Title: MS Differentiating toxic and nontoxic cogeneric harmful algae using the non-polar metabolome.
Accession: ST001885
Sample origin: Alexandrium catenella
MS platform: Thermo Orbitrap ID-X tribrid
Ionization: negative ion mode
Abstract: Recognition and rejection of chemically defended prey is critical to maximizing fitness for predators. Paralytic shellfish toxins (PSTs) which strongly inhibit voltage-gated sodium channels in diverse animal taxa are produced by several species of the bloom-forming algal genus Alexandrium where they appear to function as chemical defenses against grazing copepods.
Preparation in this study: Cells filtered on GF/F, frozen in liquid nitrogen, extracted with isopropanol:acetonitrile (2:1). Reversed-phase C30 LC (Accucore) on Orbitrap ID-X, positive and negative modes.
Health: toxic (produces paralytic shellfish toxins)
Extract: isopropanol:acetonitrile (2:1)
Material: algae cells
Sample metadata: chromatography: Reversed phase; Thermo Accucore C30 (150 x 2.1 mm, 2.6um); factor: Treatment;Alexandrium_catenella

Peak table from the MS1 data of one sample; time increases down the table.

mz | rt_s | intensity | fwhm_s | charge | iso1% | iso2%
397.889 | 390 | 1.2e5 | 4 | - | - | -
987.712 | 390 | 1.0e5 | 7 | - | - | -
180.973 | 390 | 1.0e5 | 6 | - | - | -
1049.694 | 390 | 5.1e5 | 3 | 1 | 65 | 18
985.700 | 390 | 3.4e5 | 7 | 1 | 77 | -
809.575 | 390 | 3.0e5 | 5 | 1 | 60 | -
959.684 | 390 | 2.3e5 | 7 | 1 | 59 | -
983.539 | 390 | 2.3e5 | 4 | - | - | -
705.677 | 390 | 2.1e5 | 5 | 1 | 70 | -
1011.715 | 390 | 2.0e5 | 8 | - | - | -
825.641 | 390 | 1.9e5 | 4 | 1 | 70 | -
723.578 | 390 | 1.9e5 | 4 | 1 | 42 | -
1059.715 | 390 | 1.5e5 | 8 | 1 | 68 | -
713.557 | 390 | 1.3e5 | 4 | - | - | -
745.599 | 390 | 1.3e5 | 3 | - | - | -
876.627 | 390 | 1.3e5 | 3 | - | - | -
1039.602 | 391 | 4.4e5 | 4 | 1 | 87 | 28
955.545 | 391 | 2.7e5 | 3 | 1 | 59 | -
949.678 | 391 | 2.4e5 | 6 | 1 | 67 | -
1359.933 | 391 | 2.3e5 | 4 | 1 | 91 | 43
1006.713 | 391 | 2.1e5 | 3 | 1 | 83 | -
1149.729 | 391 | 1.7e5 | 4 | 1 | 70 | -
1314.051 | 391 | 1.6e5 | 2 | 1 | 68 | -
843.620 | 391 | 1.6e5 | 3 | - | - | -
1029.725 | 391 | 1.4e5 | 6 | - | - | -
621.518 | 391 | 1.2e5 | 4 | - | - | -
1152.716 | 391 | 1.0e5 | 2 | - | - | -
1025.708 | 391 | 9.9e4 | 15 | - | - | -
665.536 | 391 | 5.3e5 | 3 | 1 | 47 | -
1084.729 | 391 | 5.1e5 | 4 | 1 | 85 | 42
791.583 | 391 | 4.1e5 | 3 | 1 | 54 | -
715.573 | 391 | 2.2e5 | 4 | 1 | 65 | -
775.646 | 391 | 2.0e5 | 4 | 1 | 52 | -
1288.053 | 391 | 1.3e5 | 3 | 1 | 85 | -
523.474 | 391 | 1.3e5 | 4 | - | - | -
937.699 | 391 | 1.1e5 | 4 | - | - | -
994.708 | 391 | 1.0e5 | 7 | - | - | -
1331.847 | 392 | 5.7e5 | 4 | 1 | 76 | 28
675.666 | 392 | 5.2e5 | 4 | 1 | 63 | -
835.590 | 392 | 3.6e5 | 3 | 1 | 41 | -
969.704 | 392 | 3.3e5 | 6 | 1 | 56 | 24
907.602 | 392 | 2.9e5 | 3 | 1 | 68 | 50
963.715 | 392 | 2.4e5 | 4 | 1 | 67 | -
893.673 | 392 | 1.3e5 | 4 | 1 | 62 | -
1041.704 | 392 | 1.3e5 | 6 | 1 | 77 | -
483.009 | 392 | 1.1e5 | 27 | - | - | -
1019.720 | 392 | 1.0e5 | 6 | - | - | -
581.526 | 392 | 1.0e5 | 5 | - | - | -
1205.427 | 392 | 9.7e4 | 3 | - | - | -
447.028 | 392 | 9.4e4 | 12 | - | - | -
925.693 | 392 | 3.9e5 | 3 | 1 | 63 | -
1099.713 | 392 | 3.7e5 | 3 | 1 | 71 | -
960.641 | 392 | 1.8e5 | 3 | - | - | -
341.145 | 392 | 1.5e5 | 8 | - | - | -
777.531 | 392 | 1.0e5 | 5 | - | - | -
1395.348 | 393 | 4.7e5 | 4 | - | - | -
719.532 | 393 | 3.1e5 | 3 | 1 | 44 | -
876.380 | 393 | 1.7e5 | 3 | - | - | -
777.625 | 393 | 1.6e5 | 3 | - | - | -
401.005 | 393 | 1.2e5 | 13 | - | - | -
995.741 | 393 | 1.2e5 | 4 | - | - | -
1165.718 | 393 | 2.7e5 | 3 | 1 | 60 | 26
661.650 | 393 | 1.3e5 | 7 | - | - | -
1337.768 | 393 | 9.9e4 | 4 | - | - | -
551.034 | 394 | 1.1e5 | 38 | - | - | -
1075.746 | 395 | 1.5e5 | 4 | 1 | 78 | -
1360.882 | 395 | 1.3e5 | 7 | - | - | -
351.008 | 395 | 1.3e5 | 16 | - | - | -
903.694 | 395 | 1.1e5 | 3 | - | - | -
1180.811 | 395 | 1.0e5 | 4 | 1 | 106 | -
1140.831 | 395 | 9.8e4 | 3 | - | - | -
944.676 | 395 | 2.9e5 | 4 | 1 | 61 | 29
1864.412 | 395 | 2.5e5 | 3 | 1 | 150 | 91
1090.680 | 395 | 2.3e5 | 4 | 1 | 49 | -
1237.768 | 395 | 1.2e5 | 7 | 1 | 57 | -
323.013 | 396 | 1.6e5 | 16 | - | - | -
391.001 | 396 | 1.5e5 | 16 | - | - | -
226.995 | 396 | 1.1e5 | 27 | - | - | -
383.014 | 396 | 9.9e4 | 15 | - | - | -
997.699 | 397 | 4.6e5 | 5 | 1 | 68 | -
1123.747 | 397 | 4.4e5 | 4 | 1 | 86 | -
1071.715 | 397 | 4.3e5 | 4 | 1 | 75 | -
955.581 | 397 | 1.2e5 | 3 | 1 | 74 | -
1043.789 | 397 | 1.0e5 | 3 | - | - | -
1029.774 | 397 | 1.0e5 | 4 | 1 | 81 | -
854.673 | 397 | 1.0e5 | 3 | - | - | -
1061.451 | 397 | 4.9e5 | 3 | 1 | 81 | 90
859.667 | 397 | 1.7e5 | 3 | 1 | 65 | -
1025.587 | 397 | 1.6e5 | 4 | 1 | 93 | -
700.610 | 397 | 1.6e5 | 3 | - | - | -
467.448 | 397 | 1.5e5 | 5 | - | - | -
1039.602 | 397 | 1.4e5 | 3 | 1 | 95 | -
1268.808 | 397 | 1.3e5 | 4 | - | - | -
1021.592 | 397 | 1.0e5 | 4 | - | - | -
1067.763 | 398 | 4.7e5 | 3 | 1 | 68 | 23
930.705 | 398 | 3.1e5 | 3 | 1 | 59 | -
1053.618 | 398 | 3.0e5 | 4 | 1 | 84 | 20
1243.732 | 398 | 2.6e5 | 3 | 1 | 103 | 37
737.594 | 398 | 2.5e5 | 3 | 1 | 45 | -
763.610 | 398 | 2.1e5 | 3 | 1 | 72 | -
